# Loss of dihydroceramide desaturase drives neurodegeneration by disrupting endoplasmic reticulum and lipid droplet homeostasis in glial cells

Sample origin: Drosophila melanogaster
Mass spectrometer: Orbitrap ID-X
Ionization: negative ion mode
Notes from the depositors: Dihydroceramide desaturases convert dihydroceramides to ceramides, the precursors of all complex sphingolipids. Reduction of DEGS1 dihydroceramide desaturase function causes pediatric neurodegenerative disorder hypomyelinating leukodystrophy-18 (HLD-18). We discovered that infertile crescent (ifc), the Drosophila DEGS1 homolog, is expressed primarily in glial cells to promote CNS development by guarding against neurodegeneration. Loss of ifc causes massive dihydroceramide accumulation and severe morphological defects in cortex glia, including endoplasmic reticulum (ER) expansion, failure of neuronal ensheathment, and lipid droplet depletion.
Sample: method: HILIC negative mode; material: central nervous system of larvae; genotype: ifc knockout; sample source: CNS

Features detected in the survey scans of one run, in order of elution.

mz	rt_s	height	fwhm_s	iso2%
134.036	195	1.9e3	19	-
92.928	197	2.4e4	15	-
109.942	197	6.3e3	26	-
148.040	197	3.9e3	19	-
110.940	197	2.9e3	34	-
159.031	199	6.3e3	45	-
200.047	199	6.0e3	13	-
73.029	199	5.2e3	34	-
85.004	199	4.1e3	24	-
122.036	199	3.3e3	13	-
165.074	199	3.1e3	17	-
118.041	199	3.0e3	24	-
102.056	199	2.7e3	32	-
83.024	201	1.2e4	17	-
164.069	201	1.2e4	7	-
157.123	201	7.6e3	34	-
147.030	201	6.2e3	13	-
110.025	201	4.4e3	19	-
75.009	201	4.3e3	22	-
130.051	201	3.8e3	34	-
132.900	201	3.7e3	17	-
171.102	201	3.1e3	24	-
154.087	201	2.8e3	48	-
417.181	201	2.5e3	19	-
105.046	201	2.4e3	37	-
68.996	201	2.2e3	19	-
132.030	201	2.2e3	13	-
138.019	201	2.1e3	110	-
208.935	203	1.5e4	19	-
134.893	203	1.2e4	6	-
135.943	203	9.7e3	28	32
95.025	203	5.8e3	32	-
142.051	203	5.6e3	30	-
143.035	203	5.6e3	56	-
252.942	203	4.7e3	60	-
132.929	203	4.6e3	28	-
137.035	203	4.6e3	21	-
112.051	203	4.4e3	19	-
116.072	203	4.2e3	13	-
314.906	203	4.2e3	26	-
